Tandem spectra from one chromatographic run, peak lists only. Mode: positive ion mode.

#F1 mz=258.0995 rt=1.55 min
[258.097 , 1.00; 133.844 , 0.02]

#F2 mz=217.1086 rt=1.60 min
[199.043 , 0.63; 181.119 , 0.08; 176.020 , 0.05; 173.107 , 0.88; 158.025 , 0.25; 156.970 , 0.08; 155.028 , 1.00; 130.035 , 0.10; 120.978 , 0.08; 111.133 , 0.15]

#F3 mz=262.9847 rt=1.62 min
[245.216 , 1.00; 227.164 , 0.17; 180.956 , 0.53; 167.099 , 0.40; 135.158 , 0.33; 124.041 , 0.30; 123.159 , 0.43; 105.028 , 0.93; 99.088 , 0.08]

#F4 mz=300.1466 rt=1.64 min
[283.285 , 1.00; 282.355 , 0.33; 265.192 , 0.16; 264.214 , 0.10; 243.208 , 0.17; 227.125 , 0.17; 226.220 , 0.17; 225.187 , 0.29; 174.055 , 0.10; 111.052 , 0.28]

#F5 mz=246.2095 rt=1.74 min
[228.286 , 1.00; 211.114 , 0.12; 202.086 , 0.04; 116.035 , 0.08]

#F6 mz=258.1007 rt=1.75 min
[258.097 , 1.00; 221.178 , 0.02; 148.134 , 0.02; 124.895 , 0.02]

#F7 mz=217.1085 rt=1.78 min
[199.213 , 1.00; 173.176 , 0.83; 158.056 , 0.24; 155.125 , 0.66; 128.161 , 0.07; 111.075 , 0.25]

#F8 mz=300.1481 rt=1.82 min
[291.231 , 0.24; 283.871 , 0.04; 283.206 , 1.00; 282.337 , 0.23; 281.232 , 0.74; 265.167 , 0.15; 259.229 , 0.07; 199.146 , 0.06; 142.031 , 0.14; 85.107 , 0.08]

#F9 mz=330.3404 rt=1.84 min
[330.338 , 1.00; 306.985 , 0.01; 276.298 , 0.01; 195.894 , 0.01; 156.806 , 0.01; 118.886 , 0.01]

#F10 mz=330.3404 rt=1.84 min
[313.230 , 1.00; 312.382 , 0.74; 269.282 , 0.85; 259.010 , 0.17; 256.233 , 0.29; 229.202 , 0.40; 207.203 , 0.27; 198.037 , 0.30; 186.049 , 0.22; 77.031 , 0.39]

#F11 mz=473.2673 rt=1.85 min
[456.042 , 0.19; 455.016 , 0.28; 429.042 , 0.23; 415.407 , 0.57; 372.403 , 0.18; 357.252 , 1.00; 249.277 , 0.24; 197.110 , 0.28; 151.151 , 0.25; 123.139 , 0.25]

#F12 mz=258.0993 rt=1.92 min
[258.097 , 1.00; 243.184 , 0.02; 211.950 , 0.02; 104.068 , 0.02; 100.117 , 0.02; 100.005 , 0.02; 97.861 , 0.02]

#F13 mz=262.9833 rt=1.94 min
[245.309 , 0.56; 235.180 , 0.18; 219.185 , 0.13; 203.035 , 0.29; 193.046 , 0.28; 126.010 , 0.06; 123.010 , 0.14; 105.018 , 1.00; 82.990 , 0.15]

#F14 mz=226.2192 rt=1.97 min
[208.173 , 1.00; 192.229 , 0.22; 180.191 , 0.44; 167.095 , 0.93; 162.172 , 0.16; 155.183 , 0.14; 152.179 , 0.42; 136.119 , 0.43]

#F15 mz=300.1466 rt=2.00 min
[283.181 , 1.00; 271.223 , 0.05; 268.295 , 0.62; 258.275 , 0.08; 242.273 , 0.16; 240.172 , 0.09; 232.294 , 0.04; 222.265 , 0.07; 124.080 , 0.07; 106.078 , 0.04]

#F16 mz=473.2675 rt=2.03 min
[456.533 , 0.38; 455.456 , 1.00; 438.317 , 0.40; 413.946 , 0.38; 413.136 , 0.54; 391.278 , 0.28; 388.077 , 0.37; 369.187 , 0.38; 347.167 , 0.52; 255.244 , 0.29]

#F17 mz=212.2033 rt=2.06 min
[194.184 , 0.09; 180.162 , 0.33; 179.204 , 1.00; 178.176 , 0.19; 166.111 , 0.11; 153.142 , 0.26; 140.103 , 0.83; 136.182 , 0.40]

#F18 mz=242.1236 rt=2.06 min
[225.213 , 1.00; 224.253 , 0.45; 207.110 , 0.10; 182.187 , 0.16; 170.177 , 0.04; 136.118 , 0.04]

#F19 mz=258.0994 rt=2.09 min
[258.098 , 1.00; 224.054 , 0.02; 201.097 , 0.02; 115.947 , 0.02; 112.049 , 0.02]

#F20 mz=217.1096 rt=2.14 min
[199.247 , 1.00; 176.054 , 0.13; 173.186 , 0.75; 158.160 , 0.05; 155.088 , 0.44; 111.007 , 0.06]

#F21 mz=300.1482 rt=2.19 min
[283.284 , 1.00; 282.221 , 0.17; 268.037 , 0.16; 265.183 , 0.09; 242.018 , 0.02; 214.222 , 0.14; 208.172 , 0.03; 205.008 , 0.06]

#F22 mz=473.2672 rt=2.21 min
[464.309 , 0.48; 456.380 , 0.26; 455.305 , 0.62; 437.143 , 0.30; 429.351 , 1.00; 415.154 , 0.85; 412.845 , 0.30; 386.318 , 0.18; 385.118 , 0.23; 357.182 , 0.88]

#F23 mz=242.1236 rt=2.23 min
[225.283 , 1.00; 207.235 , 0.27; 181.926 , 0.28; 112.026 , 0.02]

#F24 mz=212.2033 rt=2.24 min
[194.209 , 1.00; 178.065 , 0.72; 155.154 , 0.15; 151.134 , 0.08; 139.104 , 0.04; 138.183 , 0.13; 136.094 , 0.57]

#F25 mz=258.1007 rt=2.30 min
[241.299 , 0.23; 240.252 , 0.48; 230.159 , 0.13; 200.993 , 0.06; 198.228 , 0.05; 183.167 , 0.06; 174.204 , 0.08; 137.152 , 0.06; 129.147 , 0.05; 104.071 , 1.00]

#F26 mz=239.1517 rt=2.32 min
[221.166 , 0.35; 203.246 , 0.07; 194.945 , 0.10; 177.135 , 0.29; 165.215 , 0.02; 151.129 , 0.11; 139.055 , 0.04; 133.123 , 1.00; 102.133 , 0.28; 89.084 , 0.40]

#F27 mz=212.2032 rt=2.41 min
[195.207 , 0.98; 194.181 , 0.64; 180.195 , 0.32; 178.213 , 0.17; 155.195 , 0.02; 152.138 , 0.72; 140.163 , 0.55; 138.104 , 0.30; 136.155 , 1.00; 114.944 , 0.04]

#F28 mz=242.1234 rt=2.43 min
[225.198 , 1.00; 224.196 , 0.85; 214.262 , 0.05; 182.235 , 0.15; 170.175 , 0.03; 162.095 , 0.03; 142.159 , 0.17; 141.116 , 0.03; 111.103 , 0.04]

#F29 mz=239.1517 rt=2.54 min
[195.198 , 0.06; 177.146 , 0.21; 141.167 , 0.02; 133.112 , 1.00; 88.998 , 0.25]

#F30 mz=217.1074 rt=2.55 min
[199.128 , 1.00; 189.101 , 0.19; 173.142 , 0.98; 159.132 , 0.10; 157.947 , 0.06; 156.163 , 0.03; 155.008 , 0.65; 111.053 , 0.10]

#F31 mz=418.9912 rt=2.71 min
[268.999 , 0.09; 254.985 , 0.10; 186.996 , 1.00; 172.980 , 0.23; 151.961 , 0.02; 104.993 , 0.61]

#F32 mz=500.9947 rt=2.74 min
[491.237 , 0.04; 466.876 , 0.03; 423.214 , 0.03; 309.789 , 0.03; 269.000 , 0.34; 254.984 , 0.18; 186.996 , 1.00; 172.981 , 0.12; 128.954 , 0.03; 104.993 , 0.38]

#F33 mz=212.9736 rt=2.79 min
[144.986 , 1.00; 126.129 , 0.43]

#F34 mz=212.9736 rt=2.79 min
[194.175 , 0.15; 167.132 , 0.10; 153.147 , 0.39; 144.978 , 1.00; 137.177 , 0.07; 131.147 , 0.16; 123.141 , 0.07; 115.156 , 0.08; 76.995 , 0.08; 62.991 , 0.14]

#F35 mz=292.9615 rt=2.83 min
[240.303 , 0.03; 230.088 , 0.02; 212.874 , 0.03; 204.102 , 0.03; 202.132 , 0.03; 180.191 , 0.02; 141.115 , 0.02; 128.954 , 1.00; 117.973 , 0.02; 95.131 , 0.02]

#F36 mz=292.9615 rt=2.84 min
[275.314 , 0.24; 265.168 , 0.10; 251.092 , 0.05; 249.239 , 0.05; 237.154 , 0.22; 175.210 , 0.11; 165.104 , 0.03; 163.200 , 0.04; 128.932 , 1.00; 101.069 , 0.05]

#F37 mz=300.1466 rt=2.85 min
[283.197 , 1.00; 268.334 , 0.21; 247.122 , 0.04; 241.898 , 0.04; 241.158 , 0.06; 230.146 , 0.04; 72.079 , 0.04]

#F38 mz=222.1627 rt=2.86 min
[222.164 , 0.77; 214.187 , 0.24; 195.150 , 1.00; 163.864 , 0.18; 126.091 , 0.17; 119.951 , 0.18]

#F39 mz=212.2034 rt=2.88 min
[195.209 , 0.90; 190.179 , 0.12; 180.134 , 0.87; 179.142 , 1.00; 166.091 , 0.06; 152.110 , 0.44; 150.047 , 0.11; 138.099 , 0.12; 136.143 , 0.55; 126.128 , 0.03]

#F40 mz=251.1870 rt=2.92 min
[233.122 , 0.43; 215.178 , 0.12; 209.234 , 0.15; 193.144 , 0.07; 192.217 , 0.31; 177.942 , 0.11; 175.001 , 0.25; 151.079 , 0.19; 128.972 , 0.31; 117.103 , 1.00]

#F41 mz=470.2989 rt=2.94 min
[453.213 , 1.00; 451.811 , 0.10; 410.118 , 0.06; 394.259 , 0.04; 381.147 , 0.03; 333.163 , 0.76; 293.228 , 0.10; 275.033 , 0.07; 161.027 , 0.64; 103.044 , 0.31]

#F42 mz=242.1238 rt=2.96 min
[225.279 , 1.00; 224.283 , 0.42; 210.252 , 0.06; 207.077 , 0.12; 206.016 , 0.12; 198.174 , 0.12; 196.107 , 0.05; 167.071 , 0.02; 142.068 , 0.05; 129.160 , 0.03]

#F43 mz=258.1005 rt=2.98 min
[258.098 , 1.00; 175.963 , 0.02; 142.160 , 0.02; 108.010 , 0.02; 105.103 , 0.02]

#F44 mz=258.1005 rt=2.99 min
[241.758 , 0.28; 241.082 , 0.98; 240.157 , 1.00; 239.223 , 0.22; 228.209 , 0.21; 216.239 , 0.31; 213.227 , 0.11; 198.052 , 0.28; 184.125 , 0.36; 142.130 , 0.32]

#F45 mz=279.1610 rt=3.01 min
[261.329 , 1.00; 251.242 , 0.23; 249.216 , 0.24; 243.297 , 0.12; 233.134 , 0.24; 205.091 , 0.76; 155.195 , 0.11; 149.104 , 0.57; 127.149 , 0.12; 117.082 , 0.14]

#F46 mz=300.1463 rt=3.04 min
[283.269 , 1.00; 282.252 , 0.12; 281.289 , 0.09; 277.035 , 0.07; 269.335 , 0.15; 255.240 , 0.09; 243.178 , 0.08; 222.810 , 0.07; 222.177 , 0.07; 215.068 , 0.15]

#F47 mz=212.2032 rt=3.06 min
[180.007 , 0.17; 179.189 , 0.19; 177.189 , 0.04; 170.162 , 0.05; 152.157 , 0.37; 142.156 , 1.00; 141.142 , 0.14; 136.182 , 0.23; 130.120 , 0.35]

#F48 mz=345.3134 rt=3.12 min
[345.314 , 0.48; 294.819 , 0.02; 284.260 , 1.00; 262.983 , 0.18; 237.120 , 0.02; 215.976 , 0.02; 209.178 , 0.02; 175.066 , 0.02; 128.955 , 0.03; 104.993 , 0.14]

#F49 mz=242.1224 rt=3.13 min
[225.210 , 1.00; 224.135 , 0.74; 207.107 , 0.15; 196.195 , 0.09; 195.112 , 0.04; 184.184 , 0.04; 182.187 , 0.32; 142.150 , 0.17; 99.091 , 0.03; 87.963 , 0.07]

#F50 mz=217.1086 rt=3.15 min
[199.197 , 1.00; 185.189 , 0.08; 175.151 , 0.03; 173.142 , 0.65; 167.990 , 0.09; 159.051 , 0.02; 155.121 , 0.89; 142.096 , 0.51; 103.128 , 0.10]

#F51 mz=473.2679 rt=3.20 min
[456.342 , 1.00; 455.155 , 0.27; 454.115 , 0.10; 437.524 , 0.14; 413.288 , 0.14; 412.401 , 0.15; 357.273 , 0.13; 341.311 , 0.13; 235.193 , 0.22; 177.105 , 0.11]

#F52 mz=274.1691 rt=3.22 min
[257.275 , 1.00; 238.246 , 0.36; 213.246 , 0.42; 204.202 , 0.80; 182.123 , 0.19; 172.117 , 0.99; 128.934 , 0.13; 116.038 , 0.44; 113.106 , 0.55]

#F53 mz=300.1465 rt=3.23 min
[283.265 , 1.00; 282.321 , 0.64; 281.352 , 0.67; 271.224 , 0.12; 270.232 , 0.15; 269.143 , 0.13; 268.337 , 0.97; 255.229 , 0.22; 225.270 , 0.11; 93.081 , 0.08]

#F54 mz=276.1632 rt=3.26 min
[259.317 , 0.19; 257.858 , 0.07; 218.132 , 1.00; 176.140 , 0.11; 173.212 , 0.05; 171.153 , 0.13; 164.836 , 0.04; 148.095 , 0.07; 111.088 , 0.03]

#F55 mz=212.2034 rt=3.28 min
[195.215 , 0.29; 153.105 , 0.31; 152.049 , 0.36; 142.140 , 0.17; 136.052 , 1.00; 124.164 , 0.18; 116.147 , 0.07]

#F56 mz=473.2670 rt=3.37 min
[456.381 , 1.00; 455.444 , 0.16; 441.270 , 0.10; 415.269 , 0.14; 413.112 , 0.11; 390.883 , 0.12; 389.290 , 0.09; 385.218 , 0.09; 357.333 , 0.13; 332.891 , 0.11]

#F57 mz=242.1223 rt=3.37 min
[242.122 , 1.00; 224.167 , 0.02; 173.163 , 0.01; 150.178 , 0.01; 130.857 , 0.01; 112.958 , 0.02]

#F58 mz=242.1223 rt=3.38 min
[225.249 , 1.00; 224.269 , 0.33; 196.309 , 0.07; 185.348 , 0.03; 182.314 , 0.10; 142.222 , 0.06; 114.214 , 0.06; 112.262 , 0.09]

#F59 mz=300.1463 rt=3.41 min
[283.126 , 1.00; 282.247 , 0.50; 258.137 , 0.16; 255.253 , 0.25; 254.099 , 0.25; 247.166 , 0.13; 180.176 , 0.13; 141.102 , 0.13; 132.131 , 0.22; 83.045 , 0.14]

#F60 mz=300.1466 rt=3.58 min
[283.279 , 1.00; 281.308 , 0.25; 268.305 , 0.66; 257.014 , 0.19; 255.188 , 0.11; 253.203 , 0.36; 227.170 , 0.09; 216.238 , 0.06; 201.211 , 0.14; 179.132 , 0.25]

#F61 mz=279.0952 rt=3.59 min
[261.292 , 0.17; 219.804 , 0.08; 217.214 , 0.10; 209.231 , 0.08; 205.056 , 0.26; 195.137 , 1.00; 177.218 , 0.33; 173.159 , 0.29; 149.041 , 0.15; 133.109 , 0.19]

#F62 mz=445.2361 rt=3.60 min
[429.062 , 1.00; 399.346 , 0.10; 388.259 , 0.08; 387.326 , 0.14; 368.413 , 0.11; 364.041 , 0.08; 363.048 , 0.13; 340.846 , 0.20; 319.322 , 0.07; 240.943 , 0.11]

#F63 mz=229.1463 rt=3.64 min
[212.161 , 0.02; 211.129 , 1.00; 193.209 , 0.04; 147.104 , 0.27; 136.939 , 0.05; 129.138 , 0.24]

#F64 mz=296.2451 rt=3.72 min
[279.930 , 0.04; 279.271 , 1.00; 278.251 , 0.46; 261.313 , 0.10; 238.126 , 0.03; 237.183 , 0.03; 236.136 , 0.02; 149.107 , 0.11; 123.053 , 0.04]

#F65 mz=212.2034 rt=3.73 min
[195.113 , 0.41; 194.202 , 0.71; 179.226 , 0.18; 178.104 , 0.13; 177.114 , 0.12; 152.137 , 1.00; 138.022 , 0.16; 136.134 , 0.43; 122.100 , 0.27; 100.066 , 0.22]

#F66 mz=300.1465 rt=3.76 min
[283.254 , 1.00; 281.259 , 0.78; 271.183 , 0.10; 265.170 , 0.15; 254.273 , 0.70; 241.141 , 0.18; 212.132 , 0.10; 208.262 , 0.07; 152.200 , 0.06; 106.094 , 0.07]

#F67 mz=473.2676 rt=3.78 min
[456.250 , 1.00; 455.203 , 0.39; 415.363 , 0.36; 414.464 , 0.17; 413.274 , 0.29; 373.354 , 0.29; 321.274 , 0.26; 271.010 , 0.17; 264.827 , 0.31; 123.054 , 0.18]

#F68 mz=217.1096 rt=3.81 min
[199.240 , 0.58; 189.070 , 0.27; 176.057 , 0.04; 173.182 , 0.46; 158.089 , 0.20; 155.131 , 1.00; 147.179 , 0.10; 135.156 , 0.03; 129.115 , 0.34; 111.015 , 0.11]

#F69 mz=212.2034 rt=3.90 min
[195.220 , 0.71; 194.243 , 0.13; 179.216 , 0.20; 166.161 , 0.07; 155.945 , 0.12; 138.101 , 0.02; 136.132 , 1.00; 126.171 , 0.09; 122.115 , 0.05; 111.113 , 0.20]

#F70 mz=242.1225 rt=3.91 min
[242.122 , 1.00; 224.168 , 0.02; 207.140 , 0.03; 189.011 , 0.02; 145.057 , 0.02; 107.973 , 0.01]

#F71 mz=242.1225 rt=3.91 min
[225.264 , 0.93; 224.282 , 1.00; 200.137 , 0.34; 195.177 , 0.15; 188.243 , 0.07; 151.145 , 0.09; 142.124 , 0.34; 140.169 , 0.15; 109.076 , 0.13; 102.107 , 0.17]

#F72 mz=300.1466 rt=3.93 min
[300.146 , 1.00; 258.822 , 0.01; 251.044 , 0.01; 242.063 , 0.01; 170.921 , 0.01; 115.058 , 0.01]

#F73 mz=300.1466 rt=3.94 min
[283.264 , 1.00; 281.250 , 0.10; 273.264 , 0.36; 268.261 , 0.24; 265.163 , 0.22; 257.159 , 0.11; 253.098 , 0.16; 243.080 , 0.11; 158.161 , 0.27; 144.191 , 0.11]

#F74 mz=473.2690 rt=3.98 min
[456.252 , 0.87; 455.412 , 1.00; 429.105 , 0.35; 417.002 , 0.32; 415.360 , 0.72; 413.169 , 0.24; 410.407 , 0.28; 391.119 , 0.99; 369.298 , 0.55; 347.281 , 0.26]

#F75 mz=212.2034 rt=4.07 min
[194.183 , 0.40; 178.987 , 0.41; 148.112 , 0.18; 140.152 , 1.00; 136.156 , 0.18; 124.046 , 0.05]

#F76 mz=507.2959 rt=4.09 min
[498.390 , 0.54; 489.657 , 1.00; 473.261 , 0.28; 448.068 , 0.34; 447.227 , 0.33; 407.306 , 0.31; 363.145 , 0.24; 321.813 , 0.52; 281.024 , 0.71; 266.272 , 0.27]

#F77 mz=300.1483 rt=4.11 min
[283.233 , 0.93; 282.289 , 1.00; 281.288 , 0.66; 268.289 , 0.34; 256.135 , 0.19; 189.113 , 0.22; 184.083 , 0.15; 180.167 , 0.17; 171.220 , 0.23; 96.132 , 0.11]

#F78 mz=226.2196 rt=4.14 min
[209.221 , 0.16; 208.044 , 0.49; 180.209 , 0.16; 167.217 , 1.00; 166.161 , 0.40; 155.090 , 0.11; 152.161 , 0.27; 150.184 , 0.75; 137.131 , 0.13; 136.147 , 0.12]

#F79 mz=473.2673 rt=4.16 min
[455.365 , 0.68; 429.101 , 0.33; 417.432 , 0.68; 414.403 , 0.58; 413.496 , 0.37; 385.107 , 0.33; 367.100 , 0.66; 357.092 , 1.00; 305.338 , 0.33; 267.032 , 0.34]

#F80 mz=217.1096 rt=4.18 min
[199.151 , 1.00; 176.100 , 0.03; 173.089 , 0.90; 159.199 , 0.03; 158.047 , 0.02; 155.106 , 0.59; 129.002 , 0.07; 128.088 , 0.02; 125.052 , 0.14; 111.078 , 0.04]

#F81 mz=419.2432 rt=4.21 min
[401.405 , 0.46; 377.947 , 0.29; 363.108 , 0.63; 359.144 , 1.00; 348.898 , 0.61; 301.305 , 0.36; 262.268 , 0.31; 247.280 , 0.21; 149.012 , 0.22; 127.164 , 0.69]

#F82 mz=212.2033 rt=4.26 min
[195.180 , 1.00; 194.205 , 0.33; 180.230 , 0.08; 177.080 , 0.24; 154.063 , 0.39; 152.949 , 0.04; 150.168 , 0.16; 140.949 , 0.10; 140.148 , 0.25; 108.083 , 0.03]

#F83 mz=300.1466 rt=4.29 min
[300.147 , 1.00; 121.066 , 0.01; 109.069 , 0.01; 100.879 , 0.01]

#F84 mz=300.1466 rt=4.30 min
[291.853 , 0.38; 283.196 , 1.00; 272.331 , 0.64; 254.757 , 0.23; 253.887 , 0.73; 240.190 , 0.14; 224.162 , 0.15; 214.100 , 0.16; 169.089 , 0.21; 143.048 , 0.27]

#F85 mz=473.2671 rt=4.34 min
[455.536 , 1.00; 441.209 , 0.66; 429.405 , 0.67; 383.145 , 0.57; 357.246 , 0.80; 331.201 , 0.39; 297.199 , 0.35; 284.357 , 0.41; 267.098 , 0.34; 249.060 , 0.37]

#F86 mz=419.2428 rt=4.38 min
[402.382 , 0.59; 401.438 , 0.99; 375.061 , 0.26; 357.184 , 0.25; 336.991 , 0.31; 307.968 , 0.20; 293.145 , 1.00; 275.195 , 0.62; 149.058 , 0.23; 127.099 , 0.39]

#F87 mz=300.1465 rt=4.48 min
[300.146 , 1.00; 297.871 , 0.01; 268.266 , 0.01; 239.750 , 0.01; 215.243 , 0.01; 213.047 , 0.01; 184.931 , 0.01; 163.809 , 0.01; 158.137 , 0.01; 135.088 , 0.01]

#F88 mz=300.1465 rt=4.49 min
[283.268 , 0.35; 282.289 , 0.46; 268.301 , 0.29; 254.290 , 0.38; 243.191 , 0.06; 240.174 , 0.11; 239.281 , 1.00; 238.184 , 0.60; 229.154 , 0.16; 193.192 , 0.07]

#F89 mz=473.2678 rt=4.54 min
[456.391 , 0.26; 455.176 , 0.37; 436.837 , 0.36; 414.258 , 0.24; 413.223 , 0.37; 408.788 , 0.33; 391.089 , 1.00; 357.265 , 0.24; 341.192 , 0.22; 311.274 , 0.22]

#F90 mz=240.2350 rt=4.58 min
[223.222 , 0.22; 222.187 , 1.00; 206.180 , 0.55; 204.243 , 0.23; 180.046 , 0.99; 164.149 , 0.12; 152.116 , 0.44; 142.049 , 0.10; 140.118 , 0.14; 136.087 , 0.12]

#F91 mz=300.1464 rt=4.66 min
[300.146 , 1.00; 239.250 , 0.05; 227.026 , 0.01; 139.137 , 0.01]

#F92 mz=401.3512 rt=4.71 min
[392.786 , 0.11; 384.399 , 0.23; 383.290 , 0.42; 359.677 , 0.09; 343.369 , 1.00; 341.390 , 0.08; 340.378 , 0.16; 301.360 , 0.14; 255.238 , 0.17; 193.205 , 0.08]

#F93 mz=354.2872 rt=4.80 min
[337.417 , 0.10; 175.175 , 0.43; 103.083 , 1.00]

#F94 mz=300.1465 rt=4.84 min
[300.146 , 1.00; 172.085 , 0.01]

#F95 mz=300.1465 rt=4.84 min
[283.341 , 0.43; 282.332 , 1.00; 264.298 , 0.09; 257.295 , 0.03; 254.311 , 0.04; 239.273 , 0.28; 237.224 , 0.11; 203.208 , 0.04; 167.022 , 0.06; 90.061 , 0.19]

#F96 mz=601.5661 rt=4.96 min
[584.728 , 0.13; 583.537 , 0.10; 580.252 , 0.07; 543.224 , 0.09; 542.477 , 0.05; 519.247 , 0.07; 500.756 , 0.04; 486.475 , 0.04; 371.055 , 0.05; 301.261 , 1.00]

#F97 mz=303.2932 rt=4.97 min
[303.292 , 0.41; 242.240 , 1.00; 241.237 , 0.28; 240.234 , 0.16; 220.972 , 0.03]

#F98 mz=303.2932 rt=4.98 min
[242.261 , 1.00; 241.278 , 0.68; 240.269 , 0.18]

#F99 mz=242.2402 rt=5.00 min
[242.240 , 1.00; 207.138 , 0.02; 184.178 , 0.01]

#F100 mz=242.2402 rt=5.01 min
[225.173 , 1.00; 189.113 , 0.04; 142.150 , 0.59; 129.079 , 0.18]

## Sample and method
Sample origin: Homo sapiens
MS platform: LTQ Orbitrap Velos
Time: 48 h
Material: cells
Strain: HEK293T
Data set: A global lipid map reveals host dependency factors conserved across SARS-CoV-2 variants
